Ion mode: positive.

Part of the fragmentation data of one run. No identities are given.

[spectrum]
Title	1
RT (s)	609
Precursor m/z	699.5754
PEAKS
699.575  100

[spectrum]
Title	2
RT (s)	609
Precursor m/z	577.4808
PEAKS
205.158  3
217.098  5
221.777  3
243.172  3
251.137  3
270.726  2
281.136  2
282.281  11
283.270  3
299.139  3
307.176  3
309.168  3
322.126  2
325.319  4
330.984  3
343.322  2
369.921  2
374.781  2
394.457  2
437.209  2
515.453  2
538.323  2
544.114  4
563.549  2
575.295  5
575.413  8
575.470  2
577.481  100

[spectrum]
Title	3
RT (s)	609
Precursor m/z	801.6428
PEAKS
175.130  2
208.023  1
226.943  2
257.055  2
269.098  2
283.852  2
295.035  2
318.159  2
333.195  2
333.336  1
356.979  2
362.131  1
365.212  2
433.282  1
468.986  2
555.459  2
563.466  3
569.409  2
664.304  2
686.455  1
718.875  2
755.178  2
797.520  2
797.759  2
799.231  2
799.505  4
799.626  43
801.642  100

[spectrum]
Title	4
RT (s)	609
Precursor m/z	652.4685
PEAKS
89.057  16
97.065  14
115.970  21
148.983  23
157.097  20
198.002  17
229.034  15
253.133  18
265.161  14
269.937  15
275.274  19
278.282  20
287.152  27
295.106  16
311.296  15
313.327  16
315.198  14
318.165  16
350.660  14
355.287  16
390.195  14
390.309  18
421.240  15
542.416  17
649.437  27
649.540  29
650.471  31
652.460  100

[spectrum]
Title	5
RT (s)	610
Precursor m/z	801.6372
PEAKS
123.040  2
143.122  2
149.048  2
157.131  2
203.126  2
239.087  2
278.895  1
293.136  1
425.182  1
453.229  2
465.064  1
475.335  3
495.255  2
506.950  2
631.548  2
674.965  1
690.967  1
691.502  1
699.482  2
797.609  3
797.933  2
798.554  1
798.608  2
799.202  2
799.630  39
799.867  2
800.112  2
801.639  100

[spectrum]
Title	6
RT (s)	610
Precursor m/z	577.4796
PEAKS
83.043  8
251.127  7
259.089  8
281.137  6
282.278  20
283.286  6
295.119  8
301.175  7
303.052  9
321.125  6
323.152  7
326.305  13
389.033  8
431.208  8
431.359  7
445.028  8
492.368  7
521.270  8
529.973  6
539.015  8
539.441  7
542.427  8
543.449  6
563.549  6
574.138  9
574.435  7
575.423  33
577.482  100

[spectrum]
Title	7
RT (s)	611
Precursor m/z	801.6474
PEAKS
140.057  1
187.999  2
198.075  2
199.000  2
337.175  2
350.164  2
356.364  2
407.945  2
438.243  2
469.865  2
473.124  2
474.050  2
523.896  2
554.872  2
567.463  2
571.390  2
580.302  2
589.486  2
694.555  2
713.466  2
777.275  2
797.612  4
798.387  2
798.598  3
798.922  2
799.216  2
799.634  26
801.641  100

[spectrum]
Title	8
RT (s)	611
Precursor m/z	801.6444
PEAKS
99.043  2
173.086  3
262.135  2
315.124  3
350.178  2
407.351  3
412.972  2
452.270  2
463.889  2
487.019  3
563.468  3
571.372  3
585.411  2
624.986  2
634.927  2
661.761  3
696.985  2
718.993  2
728.979  2
752.948  3
766.513  2
768.546  3
797.601  7
798.636  4
799.466  3
799.628  16
799.729  3
801.644  100

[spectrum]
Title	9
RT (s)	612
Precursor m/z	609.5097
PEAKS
170.033  2
204.914  4
206.084  3
235.096  3
242.848  2
253.101  2
280.259  3
295.153  3
296.156  3
306.910  3
310.297  3
323.218  4
323.302  3
326.157  2
357.290  3
396.808  2
421.215  4
434.198  3
450.288  2
455.229  4
480.262  3
481.269  3
545.200  3
549.237  3
606.425  2
607.488  4
607.576  10
609.507  100

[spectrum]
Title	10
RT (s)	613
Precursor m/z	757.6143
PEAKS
139.074  4
173.088  5
221.112  5
259.150  5
273.260  5
316.682  5
355.281  6
371.184  7
373.247  9
409.258  5
413.266  5
422.351  5
589.519  5
641.252  7
671.412  7
726.178  5
740.182  5
740.865  4
753.609  9
754.858  15
755.175  15
755.409  7
755.523  21
755.600  100
755.845  5
755.880  5
756.008  9
757.623  81

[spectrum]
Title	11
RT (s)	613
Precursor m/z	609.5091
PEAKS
80.944  3
115.108  5
148.047  4
177.001  4
181.090  3
201.011  3
235.095  4
299.243  4
314.823  3
337.159  4
349.038  4
351.178  3
390.823  5
396.356  4
441.969  4
457.173  3
469.252  4
494.357  3
528.006  3
529.173  3
538.872  3
585.030  3
587.256  5
606.287  5
607.294  4
607.432  8
607.583  4
609.506  100

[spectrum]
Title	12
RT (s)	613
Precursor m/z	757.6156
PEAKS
115.075  4
117.958  3
123.040  4
130.991  3
146.028  3
217.102  4
222.084  3
222.118  3
223.065  5
249.144  3
269.135  3
293.124  3
431.282  3
512.346  4
545.245  4
589.482  4
590.458  3
621.404  3
680.468  3
706.141  3
740.530  4
753.033  4
755.176  6
755.511  6
755.603  100
755.859  7
756.042  3
757.618  73

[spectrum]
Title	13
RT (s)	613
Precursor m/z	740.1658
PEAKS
119.102  21
148.064  22
171.094  24
243.158  30
273.207  23
278.989  30
298.067  23
306.204  60
336.988  41
363.897  22
381.244  23
421.215  21
429.263  22
447.237  23
460.806  23
487.327  25
571.270  22
601.370  23
631.438  24
663.438  21
695.455  24
719.255  34
736.164  21
737.230  30
737.584  30
738.506  51
738.587  50
740.177  100

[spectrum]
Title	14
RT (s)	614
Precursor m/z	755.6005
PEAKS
125.097  3
127.139  2
131.080  3
165.086  3
169.203  3
202.051  2
291.177  2
322.215  3
353.146  2
419.340  3
431.271  2
452.127  2
467.224  2
499.361  4
521.366  2
585.295  3
589.398  3
589.480  10
590.489  3
698.134  3
721.069  2
730.003  3
736.484  3
752.374  3
753.354  3
753.488  3
753.583  7
755.604  100

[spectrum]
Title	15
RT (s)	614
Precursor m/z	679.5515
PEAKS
85.101  6
119.953  8
123.040  10
181.037  7
181.082  9
189.061  13
210.015  6
229.055  8
247.096  7
269.213  6
293.135  7
307.018  7
309.111  8
341.147  9
342.352  9
414.916  9
477.016  6
477.289  9
534.268  7
553.142  8
641.467  8
676.945  7
677.056  9
677.436  15
677.543  6
677.578  7
677.953  9
679.545  100

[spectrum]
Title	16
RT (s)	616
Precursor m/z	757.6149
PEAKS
97.100  1
117.963  1
121.102  1
199.082  1
272.093  1
317.193  1
370.423  1
460.996  1
507.266  1
589.480  3
590.490  2
597.036  1
627.901  1
673.938  1
685.434  1
738.902  1
753.585  1
753.667  1
754.230  1
754.508  1
754.591  2
754.854  2
755.186  2
755.282  1
755.605  12
755.847  1
756.040  1
757.616  100

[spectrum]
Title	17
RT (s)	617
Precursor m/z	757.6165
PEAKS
115.074  1
150.093  1
193.142  1
199.063  1
253.107  1
285.171  1
304.978  1
418.994  1
505.205  1
551.693  1
589.479  2
590.486  1
601.392  1
690.018  1
702.531  1
703.449  1
718.075  1
740.509  1
753.582  3
753.764  1
754.350  1
754.540  1
754.595  1
755.514  2
755.603  3
755.831  1
756.029  1
757.617  100

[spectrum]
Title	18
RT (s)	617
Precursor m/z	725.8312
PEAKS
89.062  6
166.128  7
221.089  6
222.089  7
227.201  7
273.187  6
309.168  6
344.901  7
355.133  6
389.246  9
402.239  6
407.218  6
411.138  7
457.551  7
513.880  6
563.462  10
610.911  7
613.412  6
622.748  7
676.660  7
681.126  7
685.443  25
686.438  9
687.438  11
723.509  11
723.568  6
724.190  9
725.832  100

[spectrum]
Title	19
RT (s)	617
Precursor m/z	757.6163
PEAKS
589.480  1
753.587  2
753.677  1
754.586  2
754.859  1
755.527  1
755.600  2
757.617  100

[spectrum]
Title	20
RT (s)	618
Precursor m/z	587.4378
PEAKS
80.950  6
185.076  6
224.928  6
247.941  12
277.226  13
281.136  8
305.128  6
331.228  7
351.961  7
378.017  7
381.157  7
404.312  7
407.232  6
459.194  10
506.459  7
530.367  7
546.942  8
547.043  6
557.960  8
558.015  12
564.908  9
565.581  7
584.287  6
584.908  8
585.280  14
585.398  12
585.454  15
587.432  100

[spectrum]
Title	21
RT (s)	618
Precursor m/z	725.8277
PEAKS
173.082  8
178.104  6
211.070  6
220.852  6
267.171  8
353.195  7
373.078  6
399.171  6
439.249  7
448.294  7
469.357  8
495.273  7
505.045  7
554.366  7
567.865  6
612.427  7
667.467  7
669.549  6
685.438  32
686.440  19
687.433  6
688.989  6
722.511  7
723.049  10
723.480  9
723.578  13
724.073  9
725.828  100

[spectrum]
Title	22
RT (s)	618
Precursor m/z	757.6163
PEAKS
589.476  1
753.572  1
754.585  2
755.601  1
757.617  100

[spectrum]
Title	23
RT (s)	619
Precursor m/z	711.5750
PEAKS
89.062  2
115.962  2
166.127  4
217.111  2
273.201  2
295.179  2
299.142  2
330.004  2
330.096  2
341.161  2
341.258  2
401.212  2
421.037  2
455.286  2
455.334  2
471.319  2
645.808  2
648.311  2
663.433  2
673.332  2
679.199  2
708.486  4
708.622  2
709.159  2
709.395  2
709.550  7
709.617  2
711.577  100

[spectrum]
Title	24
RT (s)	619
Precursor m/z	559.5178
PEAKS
123.043  8
137.057  11
184.888  5
227.129  4
241.067  7
242.013  5
266.285  5
268.160  6
268.823  7
269.233  5
271.148  5
283.119  5
293.146  7
301.973  4
323.144  7
326.098  4
327.135  5
331.940  4
342.017  4
394.278  5
408.201  5
505.242  5
513.913  5
556.267  5
557.291  5
557.348  7
557.395  6
559.520  100

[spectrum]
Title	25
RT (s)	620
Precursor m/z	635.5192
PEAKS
80.948  5
123.117  7
158.988  6
173.106  7
181.098  8
190.128  6
219.025  6
231.212  6
233.069  5
249.153  5
281.246  7
299.736  8
304.119  10
313.271  7
399.031  5
456.065  6
503.426  6
545.957  5
550.032  7
564.996  6
579.270  5
580.070  6
600.413  8
619.492  6
631.958  10
633.380  5
633.448  7
635.522  100

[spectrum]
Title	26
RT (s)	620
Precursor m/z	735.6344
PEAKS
85.099  26
97.097  11
113.135  17
117.093  17
127.153  16
141.168  33
157.125  10
167.185  10
175.126  15
211.243  16
233.180  15
253.285  53
254.293  15
285.206  10
311.333  95
312.333  19
367.282  22
369.372  100
370.379  16
427.421  29
485.466  18
496.842  10
649.990  12
674.047  13
733.462  12
733.531  17
734.030  17
735.631  44

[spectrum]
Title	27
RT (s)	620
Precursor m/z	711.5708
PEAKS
117.091  4
133.080  5
181.084  5
209.073  4
217.105  7
297.051  5
308.925  6
367.207  4
387.155  5
409.251  4
426.339  5
431.268  4
476.180  4
483.192  5
487.419  4
523.848  6
542.461  6
560.531  4
563.391  4
583.416  5
600.446  4
613.385  5
674.990  7
708.500  4
708.767  6
709.338  7
709.556  18
711.576  100

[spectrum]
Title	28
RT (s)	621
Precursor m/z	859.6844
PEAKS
82.033  7
224.167  6
231.193  6
251.120  7
260.137  4
333.124  6
336.074  4
336.131  5
464.388  6
487.254  5
505.326  4
561.385  6
582.368  4
587.327  4
588.468  5
729.181  8
733.341  4
754.033  4
777.029  5
835.067  5
840.837  7
841.086  10
853.122  7
856.066  5
857.246  4
857.657  25
857.841  7
859.683  100

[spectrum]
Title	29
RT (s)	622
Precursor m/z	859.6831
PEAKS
81.036  6
166.060  4
177.082  3
225.009  5
225.138  3
309.244  4
323.140  4
387.219  4
467.296  4
560.527  4
591.411  4
592.927  4
594.791  4
597.024  4
621.020  4
630.602  6
643.378  4
687.429  4
689.343  5
697.259  5
729.853  3
730.487  5
804.202  4
817.565  4
855.651  4
855.884  6
857.658  12
859.686  100

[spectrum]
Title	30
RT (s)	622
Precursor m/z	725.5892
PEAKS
159.135  7
176.132  5
187.020  5
202.987  5
253.145  5
325.132  4
380.256  8
383.935  8
384.201  8
388.344  5
403.001  5
409.271  8
414.324  6
420.301  6
467.309  6
501.832  7
535.611  5
540.970  4
558.030  5
589.486  7
652.546  7
685.440  18
687.294  6
720.225  6
723.127  11
723.486  7
723.908  15
725.586  100
